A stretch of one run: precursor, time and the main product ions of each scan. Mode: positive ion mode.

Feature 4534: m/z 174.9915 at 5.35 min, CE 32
|mass|I(rel)|
|:---|:---|
|56.9652|3|
|82.9418|5|
|84.9438|1|
|84.9596|10|
|98.9596|16|
|100.9528|4|
|100.9912|6|
|114.9685|2|
|116.9657|1|
|118.9641|6|
|119.0022|1|
|128.9844|5|
|131.0006|1|
|132.9786|9|
|133.9492|1|
|142.9490|4|
|143.0015|3|
|146.9711|1|
|146.9945|7|
|156.9798|2|
|158.9915|6|
|160.0140|2|
|160.9604|4|
|161.0102|100|
|161.9810|2|
|165.0068|5|
|174.9901|3|

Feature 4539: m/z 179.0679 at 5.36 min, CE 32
|mass|I(rel)|
|:---|:---|
|56.9428|7|
|56.9653|10|
|72.9373|23|
|74.9531|10|
|84.9598|100|
|86.9539|5|
|88.9322|4|
|90.9475|21|
|102.9472|4|
|102.9702|11|
|104.9633|22|
|104.9846|13|
|115.0074|9|
|116.9645|10|
|118.9428|23|
|122.9753|5|
|132.9588|34|
|132.9798|18|
|133.0168|25|
|136.9543|10|
|146.9701|4|
|150.9679|15|
|151.0288|11|
|159.0145|5|
|161.0122|76|
|164.9511|5|
|164.9837|6|
|179.0665|34|

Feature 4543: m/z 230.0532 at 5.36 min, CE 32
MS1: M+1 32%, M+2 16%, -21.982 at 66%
|mass|I(rel)|
|:---|:---|
|84.9597|22|
|181.9176|27|
|187.9259|22|
|192.9085|17|
|205.9342|14|
|230.0528|100|

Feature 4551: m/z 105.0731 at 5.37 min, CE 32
|mass|I(rel)|
|:---|:---|
|53.0390|2|
|55.9346|4|
|56.9425|12|
|56.9876|1|
|58.9431|2|
|60.0811|2|
|61.0844|3|
|67.9172|1|
|72.9372|100|
|73.0469|15|
|74.9528|3|
|79.0540|3|
|86.9536|9|
|86.9642|2|
|88.9322|3|
|90.9477|40|
|91.0575|17|
|100.9454|2|
|102.9477|11|
|103.0539|2|
|105.0700|12|

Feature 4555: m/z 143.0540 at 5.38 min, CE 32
|mass|I(rel)|
|:---|:---|
|55.0189|37|
|69.0336|43|
|72.0811|48|
|84.9437|55|
|84.9589|83|
|98.0597|97|
|98.9600|100|
|118.9552|67|
|125.0228|76|
|128.9342|45|

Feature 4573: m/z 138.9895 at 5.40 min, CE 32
|mass|I(rel)|
|:---|:---|
|61.6505|51|
|82.1402|56|
|88.9529|100|

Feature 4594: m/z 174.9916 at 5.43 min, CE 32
|mass|I(rel)|
|:---|:---|
|56.9652|3|
|82.9421|7|
|84.9599|14|
|96.9583|1|
|98.9595|16|
|100.1122|2|
|100.9526|3|
|100.9907|5|
|102.9704|1|
|114.9689|3|
|118.9634|8|
|128.9847|5|
|131.0000|1|
|132.9787|10|
|133.9511|1|
|142.9496|4|
|143.0016|4|
|146.9725|1|
|146.9957|9|
|156.9789|3|
|158.9913|5|
|160.0140|1|
|160.9607|4|
|161.0103|100|
|161.9821|2|
|165.0074|6|
|174.9910|2|

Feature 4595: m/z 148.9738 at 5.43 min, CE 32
|mass|I(rel)|
|:---|:---|
|84.9597|100|
|93.0130|12|
|105.0820|9|
|106.9922|25|
|111.0242|19|
|121.0087|12|
|121.0283|23|

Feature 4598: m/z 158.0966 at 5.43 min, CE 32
|mass|I(rel)|
|:---|:---|
|64.9776|7|
|79.9490|5|
|80.9450|20|
|82.9332|10|
|83.9410|7|
|84.9599|5|
|96.9629|7|
|98.9555|12|
|112.0750|5|
|112.9711|13|
|115.9700|9|
|116.9662|38|
|118.9547|24|
|119.9620|6|
|126.9874|5|
|129.9850|24|
|130.9560|16|
|130.9823|67|
|131.9537|9|
|132.9693|5|
|133.9411|12|
|141.0037|7|
|144.0006|17|
|144.9975|56|
|147.9577|7|
|154.9826|6|
|156.0022|6|
|158.0966|100|

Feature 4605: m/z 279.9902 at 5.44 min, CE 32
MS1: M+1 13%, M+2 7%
|mass|I(rel)|
|:---|:---|
|53.0390|2|
|85.0284|12|
|91.0543|2|
|105.0336|100|
|134.0600|2|
|149.0235|4|
|162.0556|3|
|166.9805|1|
|182.9738|1|
|205.9897|2|
|209.9849|2|
|221.0811|2|
|224.0035|2|
|233.9848|1|
|236.0011|2|
|248.0434|1|
|251.9953|2|
|261.9813|2|
|279.9926|5|

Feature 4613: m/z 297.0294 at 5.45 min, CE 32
|mass|I(rel)|
|:---|:---|
|55.9345|2|
|73.0467|19|
|91.0570|10|
|105.0332|6|
|118.9421|2|
|133.0533|5|
|165.9708|4|
|193.9883|3|
|194.9949|3|
|210.9676|5|
|225.0441|12|
|248.9885|6|
|251.0079|2|
|264.8789|3|
|265.0183|30|
|266.9950|33|
|281.0509|80|
|282.9582|5|
|283.0301|100|
|285.0465|9|

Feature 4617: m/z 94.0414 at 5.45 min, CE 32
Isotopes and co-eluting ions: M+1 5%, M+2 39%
|mass|I(rel)|
|:---|:---|
|53.0390|4|
|66.0466|13|
|67.0545|6|
|94.0414|100|

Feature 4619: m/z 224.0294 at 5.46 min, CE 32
|mass|I(rel)|
|:---|:---|
|73.0467|3|
|90.9499|3|
|149.9616|5|
|177.9657|3|
|182.0128|3|
|192.0331|19|
|195.9120|5|
|197.9249|2|
|208.0327|30|
|210.0062|18|
|210.0455|11|
|224.0285|100|

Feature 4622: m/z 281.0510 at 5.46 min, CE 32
|mass|I(rel)|
|:---|:---|
|73.0466|27|
|91.0590|12|
|105.0333|65|
|106.0375|56|
|119.8738|11|
|180.8878|16|
|208.8831|14|
|226.8934|11|
|234.9506|22|
|236.8776|18|
|238.9488|19|
|248.9083|17|
|248.9626|60|
|253.8815|18|
|265.0200|35|
|266.9288|22|
|266.9974|77|
|281.0489|100|

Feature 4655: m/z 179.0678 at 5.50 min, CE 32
|mass|I(rel)|
|:---|:---|
|56.9424|10|
|56.9651|12|
|72.9370|21|
|74.9529|9|
|84.9597|100|
|86.9533|7|
|88.9320|5|
|88.9679|5|
|90.9481|21|
|100.9314|5|
|102.9473|6|
|102.9703|13|
|104.9633|26|
|104.9843|12|
|115.0060|14|
|116.9622|13|
|118.9428|23|
|132.9581|29|
|132.9792|20|
|133.0167|31|
|136.9529|10|
|146.9718|5|
|150.9688|15|
|151.0276|9|
|160.9505|6|
|161.0121|75|
|164.9476|5|
|179.0663|37|

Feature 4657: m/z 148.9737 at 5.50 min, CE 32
|mass|I(rel)|
|:---|:---|
|84.9595|100|
|93.0131|11|
|106.9927|21|
|111.0239|24|
|121.0285|28|
|141.1614|9|

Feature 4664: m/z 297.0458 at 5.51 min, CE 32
|mass|I(rel)|
|:---|:---|
|73.0470|20|
|91.0573|9|
|225.0430|12|
|248.9886|5|
|265.0208|31|
|266.9974|34|
|281.0508|80|
|281.1218|4|
|282.9585|4|
|283.0300|100|
|285.0455|12|
|297.0453|72|

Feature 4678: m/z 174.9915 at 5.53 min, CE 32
|mass|I(rel)|
|:---|:---|
|56.9652|2|
|69.0697|1|
|82.9417|7|
|84.9599|12|
|98.9596|16|
|100.9396|1|
|100.9529|3|
|100.9912|6|
|114.9678|3|
|116.9670|1|
|118.9638|8|
|128.9859|4|
|130.9624|1|
|130.9817|1|
|131.0009|1|
|132.9789|10|
|133.9505|1|
|142.9507|4|
|143.0012|3|
|146.9955|9|
|156.9790|2|
|158.9914|5|
|160.0144|1|
|160.9600|3|
|161.0104|100|
|161.9812|3|
|165.0080|5|
|174.9927|2|

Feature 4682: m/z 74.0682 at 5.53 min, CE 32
|mass|I(rel)|
|:---|:---|
|56.0498|99|
|56.0579|100|
|57.0338|49|
|57.0450|9|
|58.0653|45|
|59.0732|42|

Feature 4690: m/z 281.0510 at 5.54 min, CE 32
|mass|I(rel)|
|:---|:---|
|73.0470|42|
|84.9596|37|
|121.9178|22|
|193.7818|28|
|208.8844|39|
|208.9621|33|
|234.9553|51|
|238.9518|62|
|248.9096|33|
|248.9704|100|
|252.8801|25|
|253.8827|46|
|265.0199|91|
|266.9296|62|
|266.9979|99|

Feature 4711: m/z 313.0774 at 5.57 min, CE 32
|mass|I(rel)|
|:---|:---|
|91.0547|21|
|141.1210|2|
|149.0244|8|
|232.9210|2|
|265.0213|7|
|267.0020|2|
|281.0501|24|
|283.0294|15|
|297.0474|6|
|299.0615|100|

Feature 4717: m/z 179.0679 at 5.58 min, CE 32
|mass|I(rel)|
|:---|:---|
|56.9423|8|
|56.9651|9|
|72.9369|23|
|74.9526|8|
|84.9597|100|
|86.9540|6|
|88.9319|5|
|88.9681|6|
|90.9478|16|
|102.9466|7|
|102.9692|12|
|104.9634|25|
|104.9838|12|
|115.0068|13|
|116.9629|13|
|118.9438|21|
|122.9746|6|
|132.9580|36|
|132.9792|20|
|133.0172|36|
|136.9528|10|
|137.1080|5|
|146.9706|5|
|150.9684|12|
|151.0275|6|
|161.0122|61|
|165.0474|11|
|179.0649|32|

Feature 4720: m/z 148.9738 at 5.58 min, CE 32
|mass|I(rel)|
|:---|:---|
|84.9599|100|
|93.0129|15|
|106.9915|19|
|111.0242|10|
|121.0296|26|

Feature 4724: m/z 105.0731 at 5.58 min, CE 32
|mass|I(rel)|
|:---|:---|
|53.0391|3|
|55.9349|3|
|56.9424|11|
|59.0687|2|
|60.0449|1|
|60.0812|2|
|61.0845|3|
|72.9372|100|
|73.0470|18|
|74.9532|2|
|79.0541|2|
|86.9534|9|
|88.0760|1|
|88.9322|2|
|89.9407|1|
|90.9479|41|
|91.0575|17|
|100.9429|2|
|102.9478|9|
|105.0700|13|

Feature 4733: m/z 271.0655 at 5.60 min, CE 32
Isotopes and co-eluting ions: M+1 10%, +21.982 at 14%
|mass|I(rel)|
|:---|:---|
|69.0697|5|
|126.9874|5|
|130.9815|12|
|144.9978|100|
|145.0240|5|
|200.9157|8|
|213.0606|25|
|256.9069|9|

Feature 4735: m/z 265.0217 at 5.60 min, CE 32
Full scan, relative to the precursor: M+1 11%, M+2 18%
|mass|I(rel)|
|:---|:---|
|98.9746|15|
|116.9850|64|
|131.0004|100|
|144.9798|37|
|158.9950|38|
|173.0400|45|
|176.9993|10|
|191.0501|47|
|202.9845|17|
|205.0010|18|
|208.8838|15|
|219.0452|18|
|220.9949|28|
|232.9936|25|
|251.0063|43|

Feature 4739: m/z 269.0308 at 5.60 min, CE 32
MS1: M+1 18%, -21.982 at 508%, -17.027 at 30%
|mass|I(rel)|
|:---|:---|
|80.9886|22|
|119.1188|20|
|143.0024|96|
|210.9423|17|
|211.0643|25|
|237.0021|38|
|255.0135|100|

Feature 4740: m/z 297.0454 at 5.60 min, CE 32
|mass|I(rel)|
|:---|:---|
|73.0468|19|
|91.0573|9|
|120.0812|4|
|122.0539|2|
|207.0298|2|
|225.0416|11|
|248.9883|6|
|250.8745|3|
|265.0199|30|
|266.9926|28|
|281.0513|74|
|283.0308|100|
|283.0885|2|
|285.0462|9|
|297.0452|71|

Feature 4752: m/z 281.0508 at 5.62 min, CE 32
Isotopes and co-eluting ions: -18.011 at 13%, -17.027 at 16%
|mass|I(rel)|
|:---|:---|
|73.0471|50|
|91.0579|20|
|109.0848|20|
|208.8826|23|
|234.9519|38|
|238.9480|41|
|248.9697|57|
|253.8845|23|
|265.0194|87|
|266.9297|39|
|266.9966|84|
|281.0516|100|

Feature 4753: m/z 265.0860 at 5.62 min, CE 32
|mass|I(rel)|
|:---|:---|
|84.9606|15|
|98.9754|16|
|113.9534|15|
|116.9854|68|
|131.0007|100|
|137.8748|10|
|144.9799|33|
|158.9954|37|
|173.0398|48|
|191.0505|59|
|202.9860|29|
|204.9998|20|
|205.0388|16|
|220.9966|28|
|232.9956|21|
|251.0058|37|

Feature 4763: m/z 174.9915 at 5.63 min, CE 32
|mass|I(rel)|
|:---|:---|
|56.9648|2|
|62.9818|3|
|82.9417|7|
|84.9440|2|
|84.9484|2|
|84.9595|11|
|96.9585|2|
|98.9594|16|
|100.9524|3|
|100.9913|4|
|114.9683|3|
|118.9633|4|
|128.9849|6|
|130.9808|2|
|132.9788|6|
|142.9494|5|
|142.9998|5|
|146.9944|8|
|147.9612|2|
|158.9942|5|
|160.9609|4|
|161.0104|100|
|165.0091|3|

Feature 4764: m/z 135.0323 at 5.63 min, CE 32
|mass|I(rel)|
|:---|:---|
|58.9427|4|
|75.9451|2|
|84.9598|100|
|86.0962|2|
|87.1001|10|
|88.9530|2|
|91.9399|6|
|92.9477|3|
|102.9700|5|
|104.9484|10|
|106.9640|5|
|107.0482|2|
|107.0854|3|
|120.9442|2|

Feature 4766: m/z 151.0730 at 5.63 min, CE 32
|mass|I(rel)|
|:---|:---|
|55.9347|1|
|56.9425|20|
|68.9827|2|
|72.9372|38|
|74.9528|25|
|84.9597|3|
|86.9531|31|
|86.9926|1|
|88.9323|10|
|88.9684|56|
|89.9398|7|
|90.9478|22|
|100.9320|9|
|101.0082|3|
|102.9478|14|
|104.9634|100|
|105.9357|1|
|106.9425|2|
|107.9510|2|
|108.9587|2|
|118.9429|24|
|118.9791|15|
|119.0196|5|
|120.9587|1|
|122.9735|9|
|132.9582|16|
|136.9536|5|
|136.9891|6|

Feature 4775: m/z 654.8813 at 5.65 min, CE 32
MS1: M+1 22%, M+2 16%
|mass|I(rel)|
|:---|:---|
|63.4466|100|
|82.8664|91|
|103.5334|92|

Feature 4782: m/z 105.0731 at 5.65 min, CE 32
|mass|I(rel)|
|:---|:---|
|53.0389|3|
|55.9346|3|
|56.9426|12|
|57.0299|2|
|58.9430|2|
|59.0687|2|
|60.0812|3|
|61.0842|3|
|72.9372|100|
|73.0470|20|
|74.9525|4|
|79.0540|2|
|86.9533|9|
|86.9641|2|
|88.9320|3|
|90.0355|2|
|90.9479|34|
|91.0575|18|
|92.9474|2|
|102.9479|11|
|103.0536|2|
|105.0698|12|

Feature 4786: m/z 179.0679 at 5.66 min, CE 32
|mass|I(rel)|
|:---|:---|
|56.9427|7|
|56.9653|11|
|72.9371|23|
|74.9528|10|
|84.9597|100|
|88.9325|6|
|88.9684|6|
|90.9482|20|
|102.9480|4|
|102.9706|13|
|104.9634|19|
|104.9844|9|
|115.0074|12|
|116.9632|14|
|118.9427|25|
|122.9728|4|
|132.9588|30|
|132.9797|18|
|133.0168|27|
|136.9540|10|
|146.9731|8|
|150.9688|14|
|150.9931|5|
|151.0282|7|
|161.0121|71|
|164.9537|4|
|164.9854|5|
|179.0668|29|

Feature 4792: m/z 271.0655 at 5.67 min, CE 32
|mass|I(rel)|
|:---|:---|
|57.0699|31|
|72.9263|30|
|84.9598|60|
|112.1423|31|
|144.9978|82|
|200.9166|69|
|203.8875|30|
|218.8240|36|
|256.9067|100|

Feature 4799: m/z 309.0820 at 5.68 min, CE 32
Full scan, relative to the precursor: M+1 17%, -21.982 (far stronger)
|mass|I(rel)|
|:---|:---|
|62.9821|3|
|104.0091|2|
|173.0296|12|
|174.0139|2|
|190.8719|3|
|191.0402|9|
|208.8831|3|
|218.8686|4|
|236.8783|2|
|241.0932|5|
|247.0809|2|
|262.8952|2|
|265.0934|17|
|291.0691|6|
|309.0812|100|

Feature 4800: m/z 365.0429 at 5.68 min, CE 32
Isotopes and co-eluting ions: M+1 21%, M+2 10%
|mass|I(rel)|
|:---|:---|
|91.0545|5|
|157.9901|11|
|176.9856|4|
|208.0070|6|
|216.0114|7|
|218.8657|5|
|221.0200|4|
|230.0237|5|
|232.0424|15|
|234.0213|100|
|248.2129|4|
|261.0336|8|
|273.0325|8|
|275.0460|50|
|293.0584|27|
|307.0373|87|
|319.0376|16|

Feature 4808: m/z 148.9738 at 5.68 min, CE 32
|mass|I(rel)|
|:---|:---|
|84.9596|100|
|106.9921|19|
|111.0236|19|
|121.0080|18|
|121.0287|22|

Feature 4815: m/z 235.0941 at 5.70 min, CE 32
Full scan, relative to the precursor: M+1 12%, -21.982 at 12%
|mass|I(rel)|
|:---|:---|
|72.9370|4|
|84.9598|8|
|101.0821|3|
|138.1725|4|
|189.0434|5|
|204.9894|7|
|220.9829|7|
|221.0331|5|
|235.0932|100|

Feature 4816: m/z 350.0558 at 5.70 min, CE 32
|mass|I(rel)|
|:---|:---|
|55.9349|7|
|142.8384|4|
|155.9741|9|
|165.9715|7|
|208.0101|9|
|259.0763|6|
|260.0800|17|
|274.0396|100|
|276.0586|14|

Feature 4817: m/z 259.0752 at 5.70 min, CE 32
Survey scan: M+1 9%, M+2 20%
|mass|I(rel)|
|:---|:---|
|56.9652|6|
|84.9595|9|
|97.9912|18|
|116.0021|13|
|124.0072|14|
|127.0511|7|
|142.0174|47|
|160.0280|16|
|160.9801|4|
|164.9003|12|
|183.9108|10|
|188.0405|4|
|192.0332|33|
|202.9135|11|
|206.0484|6|
|212.9476|5|
|213.9214|5|
|218.0493|6|
|218.8686|14|
|220.8831|5|
|244.9301|12|
|248.9394|5|
|259.0735|100|

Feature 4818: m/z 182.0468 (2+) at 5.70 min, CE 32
|mass|I(rel)|
|:---|:---|
|55.9347|14|
|71.9293|25|
|72.9372|25|
|73.9449|4|
|84.9595|5|
|89.9399|35|
|90.9478|42|
|102.9479|34|
|104.9633|29|
|105.9349|95|
|107.9507|24|
|108.9589|7|
|117.9342|18|
|118.9428|12|
|119.9506|16|
|120.9586|7|
|122.9746|6|
|123.9454|29|
|125.9610|12|
|131.9498|8|
|135.9452|10|
|135.9816|2|
|136.9529|4|
|137.9614|7|
|149.9612|100|
|149.9905|3|
|163.9765|10|
|167.9716|31|

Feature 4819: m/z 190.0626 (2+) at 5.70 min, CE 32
|mass|I(rel)|
|:---|:---|
|55.9352|16|
|71.9295|11|
|72.9370|18|
|84.9599|33|
|90.9476|16|
|91.0544|100|
|116.9644|15|
|122.5388|12|
|125.9627|25|
|142.0186|21|
|143.9735|35|
|144.1019|27|
|144.9946|14|
|158.0135|24|
|161.9820|24|
|162.9689|17|
|175.9610|18|
|185.0259|19|
|203.0338|60|
|229.2016|11|
|364.9707|12|

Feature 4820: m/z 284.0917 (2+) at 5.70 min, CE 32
|mass|I(rel)|
|:---|:---|
|67.4370|40|
|91.0541|99|
|120.1925|51|
|143.1537|40|
|255.8863|48|
|286.0115|100|
|302.0603|83|
|347.8083|44|
|352.7627|49|

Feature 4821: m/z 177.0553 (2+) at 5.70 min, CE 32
|mass|I(rel)|
|:---|:---|
|56.9426|4|
|72.9374|8|
|84.9598|100|
|88.0217|7|
|90.9480|9|
|91.0542|7|
|98.9868|8|
|100.9577|12|
|102.9476|4|
|102.9702|8|
|114.9839|8|
|116.9641|3|
|116.9973|3|
|118.9418|4|
|130.9788|18|
|131.0015|7|
|132.9950|16|
|144.9942|7|
|145.0333|4|
|145.9674|7|
|148.9895|8|
|149.0133|5|
|151.0052|4|
|158.9735|8|
|159.0127|3|
|162.9596|4|
|163.0023|7|
|163.9762|4|

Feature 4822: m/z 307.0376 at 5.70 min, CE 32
|mass|I(rel)|
|:---|:---|
|69.0489|16|
|232.0450|19|
|234.0210|100|
|263.0981|42|
|275.0465|41|
|292.9168|25|

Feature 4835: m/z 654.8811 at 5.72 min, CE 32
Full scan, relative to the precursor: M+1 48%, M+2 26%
|mass|I(rel)|
|:---|:---|
|220.6955|82|
|278.9217|90|
|283.7930|92|
|414.0133|100|

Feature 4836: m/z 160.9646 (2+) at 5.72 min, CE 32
|mass|I(rel)|
|:---|:---|
|56.9426|3|
|56.9649|13|
|72.9372|5|
|82.9330|4|
|84.9597|100|
|90.9479|4|
|96.9379|12|
|98.9594|4|
|100.1119|6|
|102.9481|3|
|102.9705|8|
|103.9394|1|
|114.9485|6|
|115.0081|8|
|116.9621|4|
|118.9545|8|
|128.9629|2|
|129.0305|5|
|132.9562|11|
|132.9792|2|
|133.0170|23|
|134.9496|1|
|146.9741|9|
|146.9936|7|
|148.9661|1|
|151.0275|7|
|159.0152|7|
|179.0216|4|

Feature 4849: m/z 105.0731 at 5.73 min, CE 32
|mass|I(rel)|
|:---|:---|
|53.0389|3|
|55.9347|4|
|56.9423|12|
|60.0815|2|
|61.0844|4|
|69.8790|2|
|72.9372|100|
|73.0468|21|
|74.9529|4|
|79.0542|2|
|86.9529|8|
|88.9326|2|
|90.9478|40|
|91.0574|18|
|102.9480|9|
|103.0544|2|
|105.0703|14|

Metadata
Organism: Homo sapiens
Mass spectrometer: Thermo Q Exactive HF-X Orbitrap
Material: NIST SRM 1950 blood plasma
Run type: standard
This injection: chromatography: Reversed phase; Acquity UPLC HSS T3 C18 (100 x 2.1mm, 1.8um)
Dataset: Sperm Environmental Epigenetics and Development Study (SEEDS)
